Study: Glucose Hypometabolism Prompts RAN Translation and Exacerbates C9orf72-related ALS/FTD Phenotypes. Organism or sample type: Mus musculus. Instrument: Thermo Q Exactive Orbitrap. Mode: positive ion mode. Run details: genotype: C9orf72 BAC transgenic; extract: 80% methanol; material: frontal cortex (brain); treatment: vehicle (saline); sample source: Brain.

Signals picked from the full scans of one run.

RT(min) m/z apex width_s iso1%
6.19 271.073 2.1e6 9 12
6.24 295.065 7.1e6 13 11
6.24 181.009 6.9e5 18 6
6.24 311.039 4.2e5 15 12
6.26 175.001 4.1e6 18 6
6.26 114.091 1.1e6 66 -
6.28 83.060 3.9e6 5 -
6.38 102.066 6.4e5 13 3
6.41 182.080 6.1e5 20 11
6.43 178.122 1.2e6 35 11
6.50 144.101 2.7e6 13 8
6.56 262.164 3.5e6 10 13
6.56 81.044 1.3e6 29 -
6.61 165.050 4.3e5 80 6
6.63 166.086 2.0e7 13 10
6.63 120.080 4.5e6 12 9
6.63 207.112 5.2e5 12 16
6.65 196.132 2.1e6 37 -
6.65 76.075 1.7e6 8 4
6.65 268.103 1.0e6 49 -
6.67 104.070 5.3e5 32 -
6.67 144.982 5.1e5 24 -
6.69 118.122 1.6e6 16 8
6.71 130.159 1.3e6 13 -
6.73 123.055 1.5e6 9 -
6.73 114.091 1.3e6 21 -
6.73 204.130 1.2e6 13 -
6.75 86.096 1.1e6 6 -
6.75 165.050 6.8e5 14 -
6.77 204.122 2.6e8 14 10
6.77 132.101 2.5e7 6 -
6.77 205.120 8.1e5 13 -
6.82 86.096 1.6e6 6 6
6.82 173.128 1.0e6 11 6
6.84 133.105 1.7e6 11 3
6.86 136.075 1.5e6 19 11
6.88 152.106 9.0e5 17 -
6.90 83.060 4.3e6 24 -
6.94 138.049 1.6e6 6 -
6.94 86.096 7.0e5 14 -
6.94 104.070 6.6e5 10 -
6.96 118.086 1.3e8 12 0
6.96 176.139 1.2e7 11 7
6.96 119.089 7.3e6 12 2
6.96 235.164 1.2e6 6 12
7.00 114.066 1.7e6 56 -
7.02 81.044 1.3e6 10 -
7.04 137.045 5.0e7 15 5
7.04 269.087 3.0e7 15 11
7.04 559.148 4.2e6 13 23
7.04 537.167 2.5e6 11 23
7.04 178.072 9.3e5 15 11
7.04 138.042 7.8e5 12 6
7.06 291.069 1.3e7 20 11
7.06 220.117 7.0e6 10 9
7.06 307.042 4.1e6 18 11
7.06 332.095 3.4e6 17 13
7.06 242.099 2.9e6 10 11
7.06 245.148 5.6e5 11 13
7.06 575.122 5.2e5 12 20
7.06 130.086 4.2e5 24 10
7.08 327.140 3.4e6 15 13
7.10 248.148 3.1e6 12 12
7.10 175.071 4.2e5 12 -
7.10 400.181 4.1e5 10 15
7.13 83.060 4.0e6 11 -
7.13 138.054 4.4e5 4 -
7.15 132.101 2.1e7 12 0
7.15 133.105 1.3e6 12 2
7.15 86.096 1.1e6 10 7
7.15 136.061 6.8e5 70 -
7.19 155.053 1.1e6 13 3
7.19 151.086 6.8e5 19 9
7.19 430.155 4.2e5 9 16
7.25 162.075 2.0e7 12 7
7.25 130.049 1.0e6 12 5
7.25 116.070 7.2e5 10 6
7.29 138.054 1.1e7 12 8
7.29 81.045 1.2e6 64 -
7.32 83.060 3.5e6 25 -
7.34 171.076 1.0e6 13 8
7.38 245.160 1.8e6 13 11
7.47 141.065 6.1e6 12 6
7.49 244.092 6.5e6 14 -
7.49 112.050 3.4e6 13 4
7.51 188.070 1.2e6 14 12
7.51 95.060 5.3e5 82 -
7.53 138.091 4.9e5 17 9
7.53 302.145 4.4e5 13 11
7.55 205.096 2.7e6 16 12
7.55 487.176 1.4e6 9 18
7.55 266.074 9.3e5 13 10
7.55 245.095 6.4e5 14 -
7.55 367.142 4.3e5 13 15
7.60 150.058 1.3e7 13 0
7.60 133.031 1.3e6 13 5
7.60 151.061 7.4e5 13 7
7.62 286.104 6.9e5 12 11
7.66 104.070 8.9e5 44 -
7.66 144.982 7.2e5 60 5
7.77 83.060 2.7e6 10 -
7.79 203.138 1.6e6 12 10
7.79 198.123 6.4e5 13 9
7.79 74.096 5.5e5 61 5
7.82 282.119 2.5e6 17 11
7.82 176.128 6.9e5 12 9
7.88 130.086 3.8e6 11 6
7.88 148.096 7.0e5 14 7
7.90 83.060 2.3e6 5 -
7.90 104.070 1.1e6 27 5
7.92 114.066 1.6e6 28 -
7.94 171.112 1.0e6 86 10
8.00 151.075 1.1e6 18 10
8.00 182.117 7.6e5 29 11
8.02 187.107 1.3e6 11 7
8.02 194.117 7.9e5 26 -
8.08 118.086 1.9e7 12 6
8.08 241.154 3.2e6 13 12
8.08 72.081 7.2e5 12 6
8.10 198.088 1.4e7 8 6
8.10 104.107 1.1e7 4 -
8.10 212.094 2.8e6 103 8
8.10 222.054 1.0e6 169 -
8.10 166.086 9.2e5 17 10
8.10 159.112 5.2e5 13 -
8.12 116.070 8.3e7 10 6
8.12 130.159 1.5e6 97 -
8.12 160.096 1.5e6 11 7
8.12 157.097 7.7e5 8 7
8.12 70.065 7.3e5 7 5
8.14 284.098 2.9e6 12 12
8.14 152.056 1.7e6 12 5
8.14 203.138 6.9e5 10 10
8.16 104.107 6.7e7 4 -
8.16 306.080 2.6e6 12 11
8.16 170.092 2.5e6 15 -
8.16 124.087 4.8e5 96 -
8.18 231.169 2.5e6 10 11
8.18 123.055 1.3e6 25 -
8.18 114.091 1.1e6 30 -
8.18 322.053 9.7e5 11 11
8.18 116.066 5.9e5 12 -
8.18 206.077 4.7e5 165 -
8.20 168.101 2.1e6 29 10
8.22 241.049 4.1e5 128 -
8.25 83.060 2.2e6 7 -
8.25 229.154 9.8e5 13 12
8.25 148.113 8.3e5 8 8
8.25 219.097 6.2e5 12 11
8.27 181.028 1.9e6 161 -
8.29 165.050 9.4e5 143 11
8.37 143.081 4.3e5 13 6
8.39 81.044 9.3e5 4 -
8.39 105.104 5.7e5 21 5
8.45 114.066 1.6e6 18 -
8.47 81.045 9.7e5 15 -
8.49 162.112 2.7e8 7 8
8.49 160.133 2.2e7 7 8
8.49 83.060 3.3e6 13 -
8.49 163.109 1.0e6 7 5
8.51 146.117 3.1e7 6 7
8.51 114.091 1.2e6 26 -
8.51 211.068 4.2e5 15 -
8.53 105.110 1.5e7 5 -
8.53 168.101 3.7e6 6 9
8.55 123.055 1.3e6 52 -
8.57 265.211 1.6e6 5 -
8.57 105.104 1.3e6 5 -
8.59 207.206 1.3e6 5 -
8.59 270.201 8.1e5 6 13
8.59 243.182 4.9e5 5 -
8.61 104.107 3.1e8 5 6
8.63 105.104 1.2e6 7 6
8.67 136.075 7.4e5 6 9
8.67 104.112 4.7e5 10 -
8.67 95.060 4.4e5 24 -
8.69 104.070 4.7e5 7 -
8.71 86.096 8.0e5 5 -
8.71 265.111 7.0e5 19 14
8.73 182.080 7.9e6 13 9
8.73 114.091 1.3e6 42 -
8.73 148.113 8.9e5 34 7
8.73 165.054 8.1e5 10 11
8.77 104.107 9.9e7 6 -
8.77 116.107 4.3e5 16 -
8.82 122.081 2.0e6 14 5
8.82 144.065 5.2e5 14 -
8.84 161.092 4.7e6 14 7
8.86 86.096 2.9e6 9 6
8.86 173.091 6.5e5 11 8
8.90 83.060 2.6e6 18 -
8.90 187.036 2.2e6 10 4
8.90 112.999 5.2e5 10 -
8.90 209.018 4.1e5 9 -
8.92 170.092 6.1e6 13 10
8.92 139.050 3.4e6 11 6
8.94 118.086 5.1e6 15 5
8.94 244.128 7.5e5 11 10
8.96 175.107 3.6e6 9 7
8.96 104.070 1.4e6 14 -
8.96 81.045 1.0e6 47 -
8.99 130.159 1.6e6 55 -
8.99 105.042 8.7e5 39 -
8.99 171.112 8.4e5 41 9
8.99 247.165 5.5e5 50 -
8.99 95.060 4.6e5 50 6
9.01 157.060 1.8e6 11 7
9.03 176.127 4.7e5 11 8
9.07 106.086 1.8e6 5 -
9.09 203.102 6.4e5 12 8
9.11 213.097 5.2e5 19 7
9.14 385.127 1.1e6 14 15
9.16 106.086 5.1e6 5 -
9.16 176.091 3.2e6 12 7
9.18 126.102 1.6e6 23 6
9.18 252.143 5.4e5 13 9
9.20 106.086 7.3e6 5 -
9.20 104.070 2.0e6 22 -
9.24 144.982 9.7e5 42 5
9.24 247.139 6.0e5 13 10
9.26 106.086 7.7e6 9 5
9.33 163.132 3.6e6 246 -
9.33 219.097 8.0e5 9 9
9.33 166.053 6.8e5 9 5
9.33 174.087 6.3e5 11 7
9.37 114.066 2.3e6 43 -
9.39 336.086 8.8e5 6 7
9.41 132.076 4.2e8 5 -
9.41 280.091 5.0e6 10 9
9.41 83.060 3.3e6 11 -
9.41 90.055 1.3e6 5 -
9.41 296.065 7.0e5 9 12
9.43 537.193 1.8e6 6 19
9.43 362.082 4.4e5 10 7
9.45 133.073 5.1e6 6 -
9.45 515.211 2.8e6 8 18
9.45 258.098 7.1e5 12 -
9.45 411.160 5.0e5 11 21
9.47 646.280 6.6e5 7 -
9.47 668.261 5.3e5 6 -
9.47 259.106 4.2e5 12 -
9.49 258.109 1.2e8 13 9
9.49 542.229 6.7e5 10 22
9.51 389.178 1.3e7 12 13
9.53 520.247 1.2e6 11 25
9.53 651.316 9.3e5 10 21
9.53 132.116 4.3e5 23 -
9.55 90.055 5.1e6 8 -
9.57 132.071 6.6e6 14 -
9.57 154.058 3.7e6 22 -
9.57 132.083 2.2e6 30 -
9.57 132.067 1.4e6 14 -
9.57 115.050 5.0e5 18 -
9.59 170.032 5.1e5 13 -
9.61 132.076 9.5e8 28 0
9.61 263.145 1.1e8 16 8
9.61 133.073 9.7e6 29 5
9.61 264.142 2.1e6 16 -
9.61 285.127 1.5e6 18 9
9.61 394.214 7.3e5 12 -
9.61 787.421 5.5e5 11 49
9.61 809.402 4.2e5 13 41
9.63 133.079 4.1e7 26 2
9.63 525.283 6.8e6 11 18
9.63 416.196 1.0e6 14 -
9.63 547.265 4.7e5 14 13
9.65 136.047 8.6e5 22 -
9.65 656.352 8.5e5 12 27
9.67 132.071 6.1e6 19 -
9.67 132.080 4.8e6 24 -
9.69 132.086 9.5e5 16 -
9.71 163.132 4.1e6 35 -
9.71 132.060 6.8e5 23 -
9.73 123.055 1.2e6 35 -
9.75 129.066 6.8e6 16 4
9.75 132.063 6.7e5 6 -
9.75 132.087 5.9e5 7 -
9.77 114.066 1.3e7 44 4
9.77 276.143 2.6e6 11 11
9.77 230.095 1.8e6 14 11
9.77 217.129 9.5e5 16 -
9.77 190.129 6.7e5 12 -
9.79 361.164 7.5e5 12 12
9.81 102.055 5.0e5 13 -
9.83 90.055 1.4e7 12 4
9.83 120.065 8.8e6 11 5
9.83 343.163 7.1e5 15 8
9.83 131.081 6.1e5 13 -
9.85 132.072 3.6e6 5 -
9.85 132.092 4.7e5 6 -
9.87 262.127 6.3e5 10 -
9.87 132.101 5.9e5 10 -
9.89 90.055 8.3e6 12 -
9.91 83.060 2.8e6 4 -
9.91 118.086 1.0e6 21 -
9.93 146.092 8.3e6 12 7
9.99 130.050 4.5e5 4 -
10.01 247.057 1.5e6 10 7
10.03 104.070 9.7e6 4 -
10.03 83.060 2.6e6 16 -
10.03 248.112 1.8e6 10 11
10.03 144.982 8.0e5 17 -
10.03 146.980 4.0e5 15 -
10.06 86.060 1.3e6 4 -
10.08 345.077 4.5e5 12 -
10.10 169.058 3.1e6 7 5
10.10 123.055 1.3e6 9 -
10.10 84.044 5.5e5 4 -
10.12 156.076 1.2e7 19 6
10.12 176.102 7.6e6 10 6
10.16 163.132 4.4e6 35 -
10.16 147.069 2.3e6 9 -
10.16 104.066 1.1e6 6 -
10.16 104.065 4.3e5 6 -
10.16 130.045 4.1e5 9 -
10.18 86.060 1.3e7 7 -
10.19 171.076 1.0e7 14 8
10.19 104.067 1.7e6 8 -
10.19 101.071 1.4e6 15 -
10.19 293.144 1.3e6 11 10
10.21 147.076 3.7e8 14 6
10.21 130.049 9.5e7 14 5
10.21 148.073 3.0e6 14 6
10.21 84.044 1.9e6 11 6
10.21 543.173 5.8e5 9 12
10.23 128.017 1.3e7 7 3
10.23 522.118 3.9e6 9 14
10.23 81.044 8.8e5 67 -
10.23 397.104 8.1e5 9 16
10.23 772.147 7.3e5 9 23
10.25 104.070 2.4e8 17 0
10.25 87.044 1.7e7 8 5
10.25 105.074 1.1e7 19 1
10.25 128.070 4.2e6 13 11
10.25 272.090 2.0e6 11 7
10.25 647.133 1.5e6 9 22
10.25 604.127 1.4e6 9 13
10.25 500.167 6.6e5 9 27
10.25 126.029 5.1e5 11 -
10.25 147.065 4.4e5 12 -
10.25 897.161 4.1e5 11 13
10.27 229.084 3.1e6 9 8
10.27 127.021 2.3e6 14 -
10.27 479.113 2.3e6 9 14
10.27 729.141 4.6e5 11 30
10.29 126.021 2.9e8 14 2
10.29 167.048 3.0e7 14 4
10.29 251.035 2.8e7 11 4
10.29 143.048 1.5e7 12 2
10.29 376.050 5.0e6 9 9
10.29 393.076 9.0e5 8 13
10.31 501.064 2.9e6 9 11
10.31 626.078 1.4e6 9 18
10.31 518.091 1.2e6 8 10
10.31 127.018 1.2e6 13 -
10.31 105.067 1.0e6 19 -
10.31 108.011 8.6e5 12 -
10.31 127.086 6.2e5 20 -
10.33 87.044 1.5e7 12 -
10.35 148.003 1.3e6 19 -
10.37 114.091 1.3e6 20 -
10.37 158.153 8.9e5 509 -
10.37 118.061 6.7e5 4 -
10.37 74.096 4.1e5 53 -
10.39 310.112 2.9e6 12 13
10.39 130.159 1.5e6 64 -
10.39 123.055 1.4e6 19 -
10.39 170.057 1.1e6 10 8
10.41 274.091 1.0e6 12 13
10.41 104.074 9.1e5 12 -
10.41 292.101 7.1e5 11 15
10.41 144.982 7.0e5 10 -
10.43 574.093 1.4e6 11 17
10.45 148.079 4.7e6 5 -
10.49 76.039 1.5e6 4 4
10.51 133.060 5.8e6 11 4
10.51 132.101 7.1e5 26 -
10.51 104.107 5.5e5 56 -
10.53 118.061 7.8e6 12 3
10.53 86.060 4.4e6 7 -
10.53 123.055 1.6e6 19 -
10.53 309.128 1.2e6 27 -
10.53 315.157 5.2e5 36 11
10.55 227.113 3.5e7 12 10
10.55 664.114 2.4e6 12 25
10.55 76.039 1.9e6 8 3
10.55 210.087 9.9e5 11 12
10.57 144.982 9.0e5 8 4
10.57 228.110 5.5e5 11 -
10.59 233.112 1.0e6 11 9
10.59 266.122 4.6e5 16 -
10.61 81.045 7.8e5 6 -
10.61 132.101 7.6e5 6 -
10.63 216.062 2.1e7 12 6
10.63 130.159 1.5e6 36 -
10.63 118.086 1.4e6 44 -
10.63 144.982 8.7e5 5 -
10.63 431.117 5.9e5 9 12
10.65 238.044 1.2e6 12 6
10.65 198.052 7.0e5 12 6
